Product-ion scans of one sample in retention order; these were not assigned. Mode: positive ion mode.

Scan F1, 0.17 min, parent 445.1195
m_z = [429.0874, 341.3899, 143.0358, 191.8110, 343.2289, 262.7860, 341.0148, 191.8857, 191.8609, 341.2783, 307.6798, 191.9101, 156.9822, 191.9628, 192.0391, 191.9383, 191.7816, 359.0314]
intensity = [100, 47, 16, 15, 14, 13, 12, 11, 11, 10, 10, 10, 9, 8, 8, 7, 7, 7]

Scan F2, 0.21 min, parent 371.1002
m_z = [355.0688, 341.3816, 191.7679, 91.9142, 91.8926, 91.8628, 91.9453, 91.9707, 343.2425, 91.8837, 262.7973, 91.8712, 143.0341, 91.9965, 191.8772, 191.8030, 92.0220, 191.8494]
intensity = [100, 39, 21, 17, 15, 15, 14, 14, 14, 14, 13, 13, 13, 12, 11, 11, 9, 9]

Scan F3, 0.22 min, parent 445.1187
m_z = [429.0875, 341.3857, 353.2000, 173.0700, 191.8206, 343.2367, 143.0321, 262.7927, 341.0175, 191.9285, 191.8689, 191.7881, 348.9284, 191.8946, 317.1658, 317.1172, 272.0251, 341.3270]
intensity = [100, 46, 23, 19, 16, 15, 14, 14, 13, 10, 10, 9, 7, 7, 7, 7, 7, 7]

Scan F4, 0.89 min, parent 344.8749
m_z = [214.9169, 341.3842, 276.0259, 232.9280, 214.0564, 91.9241, 91.8984, 173.0668, 91.9708, 192.0130, 91.9536, 191.9362, 143.0304, 262.8013, 191.8456, 343.2484, 91.9664, 299.1166]
intensity = [100, 21, 19, 15, 15, 11, 9, 9, 8, 8, 7, 7, 7, 6, 6, 6, 6, 6]

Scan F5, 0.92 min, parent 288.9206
m_z = [220.9339, 69.0162, 69.0379, 69.0443, 69.1033, 69.0123, 69.0716, 69.0871, 91.9133, 69.0254, 91.8781, 91.9401, 91.9652, 91.9200, 69.0569, 69.0008, 242.8762, 191.8325]
intensity = [100, 10, 10, 10, 7, 7, 7, 7, 6, 6, 6, 6, 6, 5, 5, 5, 5, 5]

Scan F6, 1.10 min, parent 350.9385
m_z = [252.9714, 158.9119, 230.9896, 341.3827, 215.0152, 91.9200, 191.7675, 91.9141, 307.0404]
intensity = [100, 50, 28, 10, 5, 5, 4, 4, 4]

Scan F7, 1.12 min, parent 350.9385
m_z = [252.9715, 158.9120, 230.9896, 341.3675, 91.9320, 91.9043, 143.0300, 343.2306, 215.0160, 341.4094, 91.8950, 307.0412, 191.8498]
intensity = [100, 47, 26, 13, 5, 5, 5, 5, 5, 5, 4, 4, 4]

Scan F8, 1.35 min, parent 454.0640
m_z = [262.0372, 182.0807, 374.1070, 341.3575, 341.3274, 191.9805, 191.8465, 191.9047, 343.2256, 143.0350, 262.7799, 191.8049, 191.7929, 307.6849, 191.9308, 317.1322, 317.2436, 348.9291]
intensity = [100, 54, 44, 37, 18, 17, 17, 16, 16, 15, 15, 14, 13, 11, 11, 10, 9, 9]

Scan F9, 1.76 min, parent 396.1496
m_z = [378.1388, 341.3575, 143.0402, 191.8306, 343.2324, 191.9460, 262.7880, 192.0272, 191.9156, 192.1046, 191.8941, 317.3226, 348.9119, 191.8797, 341.3024, 307.6927, 191.7803, 283.7914]
intensity = [100, 26, 11, 9, 9, 9, 9, 9, 7, 7, 6, 6, 5, 5, 5, 5, 5, 5]

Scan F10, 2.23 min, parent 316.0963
m_z = [203.0478, 213.0690, 91.9283, 91.9921, 191.8401, 91.9693, 91.9366, 143.0339, 191.7700, 191.9389, 191.9155, 262.7831, 92.0185, 191.7895, 191.9627, 191.8067, 92.0372, 92.0622]
intensity = [100, 15, 12, 12, 11, 11, 11, 10, 10, 9, 9, 8, 8, 8, 8, 8, 8, 7]

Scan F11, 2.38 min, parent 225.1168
m_z = [179.1109, 69.0580, 91.9398, 69.0704, 69.0972, 191.7991, 69.0926, 69.0616, 91.9528, 191.8820, 69.0404, 143.0312, 192.0705, 69.0438, 191.7801, 69.0778, 69.0745, 91.9890]
intensity = [100, 30, 20, 18, 17, 16, 15, 14, 14, 14, 14, 13, 13, 13, 13, 12, 12, 11]

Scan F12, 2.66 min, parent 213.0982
m_z = [185.1026, 69.0583, 69.0852, 143.0272, 91.9389, 69.0524, 69.0713, 69.0884, 91.9343, 69.0496, 69.0407, 91.9853, 191.9174, 191.9485, 69.1012, 91.9703, 91.9260, 191.9683]
intensity = [100, 21, 21, 17, 16, 14, 14, 14, 14, 13, 13, 13, 12, 12, 11, 11, 11, 11]

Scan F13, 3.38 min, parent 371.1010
m_z = [355.0691, 341.4198, 91.8839, 91.9095, 191.7740, 91.9311, 262.7817, 143.0405, 316.9774, 343.2218, 91.9559, 91.9152, 191.8442, 191.9551, 170.9785, 91.9899, 191.8794, 91.8986]
intensity = [100, 36, 18, 15, 14, 13, 12, 11, 11, 10, 10, 9, 9, 9, 9, 9, 8, 8]

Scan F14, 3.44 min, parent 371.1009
m_z = [355.0687, 91.8943, 91.8855, 191.8302, 143.0363, 343.2328, 262.7891, 91.9263, 91.9424, 91.9882, 307.6862, 91.9945, 191.8733, 92.0140, 91.9679, 191.9507, 91.9157, 191.8096]
intensity = [100, 11, 10, 10, 9, 9, 9, 8, 7, 7, 7, 7, 7, 7, 7, 6, 6, 6]

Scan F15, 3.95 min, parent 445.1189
m_z = [429.0871, 341.4218, 191.7716, 143.0357, 343.2207, 307.6854, 191.8071, 191.8468, 156.9829, 262.7784, 191.9151, 191.9901, 191.9424, 191.9637, 348.9319, 359.0312, 317.1436, 192.0192]
intensity = [100, 46, 21, 16, 13, 12, 12, 12, 11, 11, 11, 11, 11, 9, 9, 8, 8, 8]

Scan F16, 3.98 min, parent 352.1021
m_z = [176.0701, 341.3957, 91.9381, 91.9189, 91.9257, 191.9630, 282.1620, 191.8555, 191.8723, 91.9758, 192.0403, 262.7916, 92.0501, 91.8937, 91.9825, 91.9902, 343.2342, 143.0259]
intensity = [100, 20, 10, 8, 7, 7, 7, 6, 6, 5, 5, 5, 5, 5, 5, 5, 5, 4]

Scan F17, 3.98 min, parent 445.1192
m_z = [429.0880, 341.3916, 191.8684, 343.2256, 262.7853, 191.9600, 143.0304, 191.8249, 192.0373, 191.7905, 341.0147, 359.0232, 191.9788, 307.6702, 192.0565, 191.9104, 317.1513, 191.8956]
intensity = [100, 30, 12, 11, 11, 10, 10, 9, 9, 8, 8, 8, 8, 8, 7, 6, 6, 6]

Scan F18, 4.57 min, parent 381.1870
m_z = [317.1887, 235.0814, 254.1570, 318.1541, 91.9336]
intensity = [100, 12, 11, 10, 4]

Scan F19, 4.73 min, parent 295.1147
m_z = [150.0769, 91.9462, 91.9144, 191.8018, 143.0293, 191.9186, 91.9974, 91.9726, 262.7965, 91.9276, 191.9989, 91.9395, 91.9229, 191.8592, 92.0190, 91.9077, 191.7850, 191.8829]
intensity = [100, 21, 17, 16, 15, 13, 13, 12, 12, 11, 10, 10, 10, 10, 9, 9, 9, 8]

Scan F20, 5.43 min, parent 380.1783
m_z = [215.1021, 187.1071, 91.9183, 91.9435, 91.9505, 235.0824, 143.0437, 91.9736, 91.9317, 362.1699, 191.9265, 343.2253, 166.0864, 191.7771, 191.8652, 92.0015, 91.9249, 191.8109]
intensity = [100, 76, 22, 22, 17, 16, 16, 16, 16, 15, 14, 14, 14, 14, 14, 14, 13, 13]

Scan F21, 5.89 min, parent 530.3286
m_z = [417.2451, 399.2341, 512.3184, 253.1654, 271.1760, 467.1682, 341.4062, 343.2278, 262.7814, 191.8380, 143.0315, 191.9609, 191.8828]
intensity = [100, 19, 16, 15, 12, 10, 6, 5, 5, 5, 4, 4, 4]

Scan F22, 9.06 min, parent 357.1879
m_z = [187.0572, 91.9556, 91.9498, 262.7858, 143.0310, 343.2301, 91.9256, 92.0074, 191.9406, 91.9825, 299.1816, 191.8007, 192.0109, 191.7811, 191.8530, 91.9359, 191.8280, 307.6751]
intensity = [100, 10, 10, 9, 9, 8, 8, 8, 8, 8, 8, 7, 7, 7, 7, 6, 6, 6]

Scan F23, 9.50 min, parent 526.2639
m_z = [463.2316, 467.1728, 191.7855, 191.8724, 191.8235, 143.0439, 343.2297, 191.9773, 192.1322, 191.9634, 262.7856, 341.3324, 307.7041, 191.9205, 474.9252, 191.9037, 317.3771]
intensity = [100, 14, 7, 7, 6, 6, 6, 6, 6, 5, 5, 5, 5, 5, 5, 4, 4]

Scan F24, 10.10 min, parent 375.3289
m_z = [313.2364, 211.2049, 91.8913, 91.9861, 91.9114, 91.9355]
intensity = [100, 24, 6, 5, 4, 4]

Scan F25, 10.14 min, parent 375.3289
m_z = [313.2365, 211.2053, 191.7681, 91.8873, 91.9540, 91.9034, 91.9360, 262.7935, 191.8879, 143.0332, 191.8140, 91.9947, 191.9646, 343.2399]
intensity = [100, 22, 9, 6, 5, 5, 5, 5, 5, 4, 4, 4, 4, 4]

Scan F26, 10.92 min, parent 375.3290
m_z = [313.2369, 211.2052, 91.9126, 91.8778, 91.9397, 91.8915, 262.7769, 92.0114, 91.9861, 91.8849, 191.8530, 91.9188, 143.0304, 191.8080, 191.9292, 191.8308, 343.2185, 91.9645]
intensity = [100, 25, 16, 15, 14, 14, 13, 13, 13, 12, 12, 12, 12, 12, 12, 11, 11, 11]

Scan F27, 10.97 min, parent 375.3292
m_z = [313.2362, 353.1871, 211.2062, 91.9316, 173.0613, 191.8012, 91.9479, 91.9059, 91.9031, 143.0261, 91.9249, 191.8938, 91.8956, 343.2146, 191.9734, 262.7753, 191.7765, 92.0066]
intensity = [100, 23, 15, 15, 15, 15, 14, 13, 13, 13, 11, 11, 10, 10, 10, 10, 10, 10]

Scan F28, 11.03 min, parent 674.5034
m_z = [657.4765, 191.7778, 572.1595, 467.1646, 503.3045, 672.7126, 191.8961, 191.8344, 343.2234, 287.2585, 353.2182, 474.9401, 262.7815, 191.9716, 243.2320, 307.6964]
intensity = [100, 12, 11, 11, 11, 10, 6, 6, 6, 6, 5, 5, 5, 5, 5, 4]

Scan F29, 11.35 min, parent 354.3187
m_z = [331.3022, 313.2910, 91.8972, 91.8846, 191.8340, 91.8752, 191.7729, 91.9056, 143.0370, 91.9849, 91.9282, 343.2315, 91.8711, 295.2815, 91.9585, 91.8588, 191.9112, 274.1432]
intensity = [100, 31, 21, 16, 15, 15, 15, 15, 14, 14, 13, 13, 13, 13, 12, 12, 11, 10]

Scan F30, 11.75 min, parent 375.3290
m_z = [313.2365, 211.2054, 91.9065, 191.8157, 91.9504, 91.9223, 143.0398, 191.9316, 262.7981, 92.0344, 92.0088, 91.8828, 92.0029, 91.9003, 191.7855, 91.9621, 343.2445, 91.9587]
intensity = [100, 21, 20, 17, 15, 14, 14, 13, 13, 12, 12, 12, 11, 11, 10, 9, 9, 9]

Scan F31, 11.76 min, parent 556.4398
m_z = [539.4144, 467.1848, 343.2408, 262.7929, 191.8321, 191.9536, 191.7733, 191.8882, 307.6813, 191.8043, 192.0310, 192.0014, 143.0354, 474.9430, 316.9839, 191.9664, 191.9256, 348.9337]
intensity = [100, 35, 19, 18, 18, 17, 15, 14, 14, 13, 13, 12, 12, 12, 11, 11, 11, 11]

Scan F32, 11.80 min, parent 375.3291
m_z = [313.2365, 211.2048, 91.9493, 91.9246, 191.8095, 192.0091, 91.9174, 143.0322, 91.9430, 91.9798, 191.7899, 91.9686, 262.7979, 191.9307, 92.0013, 343.2436, 92.0255, 91.9385]
intensity = [100, 19, 17, 16, 16, 16, 16, 15, 14, 14, 14, 14, 14, 13, 13, 13, 12, 12]

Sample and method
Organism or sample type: Homo sapiens
MS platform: LTQ Orbitrap
Study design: Postprandial urine metabolomics in a randomized, single-blinded, two-arm trial of bilberry (Vaccinium myrtillus) and blueberry (Vaccinium corymbosum) supplements. Urine was collected at baseline and several times after intake to follow metabolite kinetics. The data were used to test feature-based molecular networking with nutrition-specific spectral libraries.
Sample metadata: treatment: blueberry (Vaccinium corymbosum) supplement; method: positive ionization, DDA, LTQ Orbitrap; material: urine; time: 48 h
Title: FBMN Bilberry Blueberry Intervention Human Trial Urine
